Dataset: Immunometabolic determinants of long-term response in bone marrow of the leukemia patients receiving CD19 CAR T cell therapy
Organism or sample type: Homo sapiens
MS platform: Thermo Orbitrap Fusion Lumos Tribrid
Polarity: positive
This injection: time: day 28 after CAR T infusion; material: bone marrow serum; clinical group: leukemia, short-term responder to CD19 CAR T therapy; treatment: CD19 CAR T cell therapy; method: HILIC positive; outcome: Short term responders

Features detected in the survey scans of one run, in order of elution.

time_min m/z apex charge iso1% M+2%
9.56 259.9572 2.9e5 - - -
9.56 243.9833 2.4e5 - - -
9.56 309.0104 2.3e5 - - -
9.56 178.2905 1.6e5 - - -
9.57 165.0010 6.3e5 - - -
9.57 325.0232 4.0e5 - - -
9.57 410.0109 3.0e5 - - -
9.57 308.0141 2.4e5 - - -
9.57 269.0355 2.2e5 - - -
9.57 206.0275 2.1e5 - - -
9.57 328.0186 1.9e5 - - -
9.57 161.0295 1.8e5 - - -
9.57 268.9959 1.6e5 - - -
9.57 409.0494 1.6e5 - - -
9.58 165.0574 4.3e5 - - -
9.58 308.0245 2.6e5 1 33 -
9.61 166.0547 8.7e5 - - -
9.62 325.1607 2.9e5 - - -
9.65 98.9752 1.0e6 - - -
9.65 122.0812 1.6e5 - - -
9.67 139.0179 3.6e5 - - -
9.68 112.9784 4.6e5 - - -
9.71 90.5259 9.7e5 - - -
9.71 487.2135 2.6e5 - - -
9.71 102.0338 2.3e5 - - -
9.71 165.0591 2.2e5 - - -
9.72 81.5206 4.5e5 - - -
9.72 165.0582 2.6e5 - - -
9.73 97.9913 1.4e6 - - -
9.73 139.0180 5.8e5 - - -
9.75 275.9347 1.7e5 - - -
9.76 112.9784 7.5e5 - - -
9.76 200.0338 1.7e5 - - -
9.79 218.9343 2.5e5 - - -
9.79 343.9851 1.7e5 - - -
9.80 112.9784 9.9e5 - - -
9.80 385.0121 1.6e5 - - -
9.81 322.9903 1.3e6 - - -
9.81 139.0180 8.7e5 - - -
9.81 360.9948 2.3e5 - - -
9.83 424.9871 2.5e5 - - -
9.83 337.9802 2.2e5 - - -
9.84 126.1365 9.0e5 - - -
9.84 144.0325 6.9e5 - - -
9.85 112.9784 1.2e6 - - -
9.85 319.9695 6.4e5 1 20 -
9.85 384.0105 5.3e5 - - -
9.85 342.9838 4.7e5 - - -
9.85 286.0068 2.3e5 - - -
9.85 344.9819 1.6e5 - - -
9.86 139.0180 1.0e6 - - -
9.86 241.9988 6.1e5 - - -
9.86 324.9877 2.0e5 - - -
9.87 282.9753 2.9e5 1 20 -
9.88 399.9880 4.7e5 - - -
9.89 258.9977 4.4e5 - - -
9.89 323.9920 2.6e5 - - -
9.90 240.9869 8.4e5 - - -
9.90 323.0403 4.4e5 - - -
9.90 382.9987 3.6e5 - - -
9.90 200.0341 3.2e5 - - -
9.90 341.0006 1.9e5 - - -
9.91 440.0029 5.2e5 - - -
9.91 500.9731 2.4e5 - - -
9.91 242.9839 1.8e5 - - -
9.92 112.9784 1.6e6 - - -
9.93 398.9763 1.2e6 1 15 19
9.93 195.9683 3.5e5 - - -
9.93 480.9793 2.4e5 - - -
9.93 358.9614 9.9e5 1 22 -
9.93 440.9645 3.4e5 1 30 -
9.93 376.9721 3.0e5 - - -
9.93 301.0083 2.8e5 - - -
9.93 416.9871 2.8e5 - - -
9.93 260.0095 2.6e5 - - -
9.94 376.9234 1.8e5 - - -
9.96 126.1365 9.3e5 - - -
9.97 155.9743 4.3e5 - - -
9.97 556.9654 3.7e5 1 24 25
9.98 348.4835 2.0e5 - - -
9.99 116.9858 8.6e5 - - -
9.99 141.9978 6.6e5 - - -
9.99 516.9505 4.2e5 1 24 -
10.00 140.0069 1.6e6 1 9 -
10.00 181.0358 6.0e5 - - -
10.00 357.4894 1.9e5 - - -
10.01 181.0325 4.5e5 - - -
10.01 200.0276 1.7e5 - - -
10.02 237.9790 8.1e5 - - -
10.02 177.9578 7.6e5 - - -
10.02 198.9891 5.9e5 - - -
10.02 139.9908 2.2e5 - - -
10.02 416.9485 2.2e5 - - -
10.02 353.9576 1.9e5 - - -
10.02 155.0084 1.5e5 - - -
10.03 159.0158 1.1e6 - - -
10.03 222.0052 5.2e5 - - -
10.04 294.9206 3.6e5 - - -
10.04 452.9092 2.6e5 - - -
10.04 272.0079 2.1e5 - - -
10.04 140.0199 1.7e5 - - -
10.04 98.9719 1.5e5 - - -
10.05 433.9148 3.2e5 - - -
10.05 314.2388 1.8e5 - - -
10.06 81.5206 1.6e6 - - -
10.06 392.9495 4.4e5 - - -
10.06 276.0330 2.3e5 - - -
10.06 134.9965 2.2e5 - - -
10.06 434.9599 2.0e5 - - -
10.06 312.9311 1.8e5 - - -
10.06 291.9641 1.6e5 - - -
10.07 218.9844 1.2e6 - - -
10.07 335.9470 1.2e6 1 8 -
10.07 178.2900 5.7e5 - - -
10.07 99.9787 2.5e5 - - -
10.08 496.9567 1.1e6 - - -
10.08 126.1365 9.2e5 - - -
10.08 140.0152 2.5e5 - - -
10.08 550.8776 2.1e5 - - -
10.09 372.9430 2.3e5 - - -
10.10 302.9876 2.7e5 - - -
10.11 182.0255 5.2e5 - - -
10.11 342.9605 2.9e5 - - -
10.12 181.0191 5.7e5 - - -
10.12 71.9519 3.8e5 - - -
10.12 305.9811 2.3e5 - - -
10.12 369.9754 2.3e5 - - -
10.12 80.9880 2.2e5 - - -
10.13 80.1310 5.9e5 - - -
10.13 258.9605 3.6e5 - - -
10.13 328.0018 1.6e5 - - -
10.13 286.9586 1.5e5 - - -
10.14 358.0122 2.4e5 - - -
10.15 177.0072 1.4e6 - - -
10.15 116.0019 3.9e5 - - -
10.15 375.9421 3.2e5 - - -
10.15 102.9682 2.8e5 - - -
10.15 159.9999 1.8e5 - - -
10.15 197.9501 1.8e5 - - -
10.15 286.4833 1.1e6 - - -
10.15 435.4670 8.6e5 2 30 -
10.15 178.2877 4.5e5 - - -
10.15 241.0498 4.0e5 - - -
10.15 91.0275 3.3e5 - - -
10.15 730.9312 1.9e5 - - -
10.15 378.9316 1.9e5 - - -
10.15 293.0912 1.9e5 - - -
10.15 160.0167 1.8e5 - - -
10.16 356.4725 1.7e6 2 50 -
10.16 102.0339 1.2e6 - - -
10.16 260.9575 1.0e6 - - -
10.16 99.5312 8.3e5 - - -
10.16 219.0177 8.1e5 - - -
10.16 176.0232 7.5e5 - - -
10.16 306.9966 7.1e5 - - -
10.16 339.0177 6.9e5 - - -
10.16 140.9988 6.1e5 - - -
10.16 100.0288 5.5e5 - - -
10.16 474.9747 4.9e5 - - -
10.16 334.9964 3.8e5 - - -
10.16 295.4888 3.8e5 - - -
10.16 91.0235 3.5e5 - - -
10.16 70.0125 3.3e5 - - -
10.16 423.9594 3.1e5 1 33 -
10.16 295.0278 3.1e5 - - -
10.16 147.9919 2.9e5 - - -
10.16 130.9890 2.6e5 - - -
10.16 316.9967 2.5e5 - - -
10.16 79.0179 2.4e5 - - -
10.16 298.4930 2.0e5 - - -
10.16 437.4637 2.0e5 - - -
10.16 514.4615 2.0e5 - - -
10.16 497.9602 1.9e5 - - -
10.16 351.9629 1.8e5 - - -
10.16 154.0176 1.7e5 - - -
10.17 116.9859 1.4e6 - - -
10.17 376.9857 1.0e6 2 35 -
10.17 159.0077 8.6e5 - - -
10.17 418.9467 8.4e5 - - -
10.17 415.4596 6.1e5 - - -
10.17 444.4724 5.2e5 - - -
10.17 292.9861 4.3e5 - - -
10.17 365.9802 3.9e5 2 38 -
10.17 218.9966 2.7e5 - - -
10.17 336.4651 2.6e5 - - -
10.17 358.4690 2.3e5 - - -
10.17 335.9583 2.0e5 - - -
10.17 344.9645 1.9e5 - - -
10.17 374.4832 1.8e5 - - -
10.17 473.9397 1.7e5 2 55 -
10.17 378.9823 1.6e5 - - -
10.17 195.0177 1.5e5 - - -
10.18 204.0159 8.4e5 - - -
10.18 162.0054 6.5e5 - - -
10.18 493.9486 3.3e5 2 83 -
10.18 345.4702 2.6e5 - - -
10.18 163.1329 2.3e5 - - -
10.18 690.9166 2.2e5 - - -
10.18 142.9981 2.2e5 - - -
10.18 257.9762 1.9e5 - - -
10.18 354.9410 1.8e5 - - -
10.18 222.0551 1.6e5 - - -
10.18 186.0247 1.6e5 - - -
10.19 181.0380 6.1e5 - - -
10.19 298.0112 4.2e5 - - -
10.19 313.9638 4.1e5 - - -
10.19 456.9836 3.8e5 - - -
10.19 277.4777 3.2e5 - - -
10.19 249.0647 2.4e5 - - -
10.19 160.0085 2.2e5 - - -
10.19 191.0228 2.1e5 - - -
10.20 140.0085 1.3e6 - - -
10.20 158.0199 3.1e5 - - -
10.20 278.9681 3.1e5 - - -
10.20 183.0327 2.9e5 - - -
10.20 424.4642 2.8e5 - - -
10.20 319.9947 2.6e5 - - -
10.20 459.9732 2.3e5 - - -
10.20 576.9358 2.2e5 - - -
10.20 200.0423 2.0e5 - - -
10.20 536.9206 1.6e5 - - -
10.21 272.9371 2.6e5 - - -
10.21 111.0392 2.5e5 - - -
10.21 205.0384 2.3e5 - - -
10.21 189.0185 2.1e5 - - -
10.21 177.0184 2.0e5 - - -
10.21 274.9374 1.5e5 - - -
10.22 315.9640 6.1e5 - - -
10.22 255.9807 3.4e5 - - -
10.22 140.0143 2.2e5 - - -
10.22 140.0210 1.9e5 - - -
10.23 532.9277 1.2e6 1 18 -
10.23 258.9690 2.6e5 - - -
10.23 403.9519 1.5e5 - - -
10.24 101.9843 2.0e5 - - -
10.25 181.0379 4.2e5 - - -
10.25 317.9889 1.8e5 - - -
10.27 139.9966 8.5e5 - - -
10.27 181.0209 4.3e5 - - -
10.27 357.2612 3.4e5 - - -
10.27 374.0009 1.8e5 - - -
10.29 140.0083 1.1e6 - - -
10.29 140.0100 6.6e5 - - -
10.29 140.0115 4.3e5 - - -
10.29 327.9654 2.5e5 - - -
10.31 456.9419 5.6e5 - - -
10.34 291.0027 3.1e5 - - -
10.35 415.9656 4.0e5 - - -
10.37 420.9709 4.6e5 - - -
10.37 317.9593 2.7e5 - - -
10.40 142.0349 4.7e5 - - -
10.45 376.9233 2.1e5 - - -
10.45 184.9714 1.6e5 - - -
10.46 181.0382 2.0e5 - - -
10.50 139.0180 6.7e5 - - -
10.50 218.9344 3.3e5 - - -
10.50 275.9347 2.1e5 - - -
10.52 149.0234 2.0e5 - - -
10.53 139.0180 5.0e5 - - -
10.53 140.0084 3.6e5 - - -
10.57 139.9943 1.7e5 - - -
10.59 125.1074 5.6e5 - - -
10.65 98.9842 1.5e5 - - -
10.66 391.2845 2.5e5 - - -
10.67 80.1310 5.7e5 - - -
10.70 140.0049 1.7e5 - - -
10.73 126.1365 8.2e5 - - -
10.73 104.9923 5.0e5 - - -
10.74 125.1073 6.5e5 - - -
10.78 125.1073 6.4e5 - - -
10.79 139.0180 3.3e5 - - -
10.81 312.9846 1.6e5 - - -
10.82 125.1074 6.3e5 - - -
10.84 140.0058 2.8e5 - - -
10.87 126.1365 8.4e5 - - -
10.90 97.9913 1.1e6 - - -
10.90 154.9774 3.0e5 - - -
10.92 139.0180 4.1e5 - - -
10.93 178.2883 1.5e5 - - -
10.96 140.0082 2.0e5 - - -
10.96 200.0342 1.5e5 - - -
10.97 126.1365 8.4e5 - - -
10.97 125.1074 6.0e5 - - -
11.00 262.9817 1.1e6 - - -
11.00 157.9747 1.1e6 - - -
11.00 200.0047 2.8e5 - - -
11.00 356.9405 1.9e5 - - -
11.03 140.0071 2.8e5 - - -
11.10 125.1074 6.5e5 - - -
11.11 159.9701 4.1e5 - - -
11.13 139.9881 6.8e5 1 6 -
11.15 126.1365 8.1e5 - - -
11.18 125.1074 6.1e5 - - -
11.20 123.0553 2.1e5 - - -
11.21 202.9942 2.4e5 - - -
11.22 106.0863 3.3e5 - - -
11.24 126.1365 8.6e5 - - -
11.25 199.9991 3.0e5 - - -
11.26 125.1074 7.2e5 - - -
11.26 245.0998 3.1e5 - - -
11.26 171.0628 1.7e5 - - -
11.28 200.9967 1.5e6 - - -
11.29 141.0052 6.4e5 - - -
11.29 175.9853 3.0e5 - - -
11.30 175.0013 2.3e5 - - -
11.32 126.1365 8.2e5 - - -
11.33 196.1181 2.2e5 - - -
11.37 168.1231 4.1e5 - - -
11.37 186.9953 2.2e5 - - -
11.37 140.0077 1.6e5 - - -
11.38 126.1365 7.9e5 - - -
11.40 131.0703 2.3e5 - - -
11.41 280.9543 2.5e5 - - -
11.41 140.0070 2.0e5 - - -
11.42 344.9847 1.7e5 - - -
11.43 139.9881 6.7e5 - - -
11.45 125.1074 6.7e5 - - -
11.46 309.9923 2.0e5 - - -
11.48 197.0009 8.7e5 - - -
11.48 173.9849 2.3e5 - - -
11.49 104.9923 5.9e5 - - -
11.49 305.9672 2.2e5 - - -
11.49 202.0002 1.8e5 - - -
11.50 133.0859 2.8e5 - - -
11.52 87.0441 2.8e5 - - -
11.53 107.0703 1.8e5 - - -
11.54 141.0052 4.9e5 - - -
11.54 141.9833 2.6e5 - - -
11.54 73.0284 2.1e5 - - -
11.54 268.1392 2.1e5 - - -
11.55 158.9725 2.5e5 - - -
11.56 196.9511 2.1e5 - - -
11.58 126.1365 7.8e5 - - -
11.58 89.0597 5.4e5 - - -
11.58 227.2007 2.5e5 - - -
11.58 175.0966 2.1e5 - - -
11.59 319.2845 2.5e5 - - -
11.60 247.2269 2.5e5 - - -
11.60 166.1074 1.8e5 - - -
11.61 322.2954 5.1e5 - - -
11.61 261.2426 3.5e5 - - -
11.61 256.1757 2.0e5 - - -
11.61 215.0891 1.9e5 - - -
11.61 355.2456 1.8e5 - - -
11.62 308.2798 9.7e5 - - -
11.62 313.2352 9.3e5 - - -
11.62 125.1073 7.4e5 - - -
11.62 118.0863 3.9e5 - - -
11.62 327.2508 3.6e5 - - -
11.62 283.2247 3.2e5 - - -
11.62 201.0734 2.7e5 - - -
11.62 149.0598 2.7e5 - - -
11.62 292.2567 2.6e5 - - -
11.62 269.2094 2.5e5 - - -
11.65 179.0916 2.3e5 - - -
11.66 341.2663 1.8e5 - - -
11.67 247.0076 1.7e5 - - -
11.68 291.2533 1.5e6 - - -
11.68 239.1491 8.0e5 - - -
11.68 74.0964 7.5e5 - - -
11.68 352.3059 6.4e5 1 24 -
11.68 223.1178 5.1e5 - - -
11.68 240.1444 3.5e5 - - -
11.68 336.3110 2.8e5 - - -
11.68 284.1706 2.6e5 - - -
11.68 96.0444 2.1e5 - - -
11.69 305.2689 5.5e5 - - -
11.69 242.9827 2.0e5 - - -
11.69 238.1287 1.6e5 - - -
11.73 371.3157 2.7e5 1 31 -
11.76 126.1365 7.8e5 - - -
11.78 152.0999 2.0e5 - - -
11.80 130.1590 3.3e5 - - -
11.80 274.2742 2.6e5 - - -
11.80 309.2832 1.7e5 - - -
11.87 126.1364 7.4e5 - - -
11.98 126.1364 7.5e5 - - -
12.06 126.1365 7.5e5 - - -
12.09 680.4799 2.3e5 1 46 -
12.10 663.4536 7.9e5 1 43 11
12.12 537.3947 1.8e5 1 44 -
12.18 126.1364 7.0e5 - - -
12.18 241.0234 3.9e5 - - -
12.18 142.9481 2.9e5 - - -
12.19 83.0604 5.3e5 - - -
12.21 236.9983 4.5e5 - - -
12.21 120.0808 1.6e5 - - -
12.27 83.0604 5.1e5 - - -
12.34 83.0604 5.2e5 - - -
12.39 126.1365 6.8e5 - - -
12.39 83.0603 4.9e5 1 8 -
12.39 186.9953 2.3e5 - - -
12.40 124.0869 3.7e5 - - -
12.48 74.0964 7.6e5 - - -
12.56 126.1365 6.9e5 - - -
12.58 74.0964 9.0e5 - - -
12.60 124.0869 3.9e5 - - -
12.63 83.0604 6.2e5 - - -
12.71 146.9804 2.1e5 - - -
12.73 81.0447 3.7e5 - - -
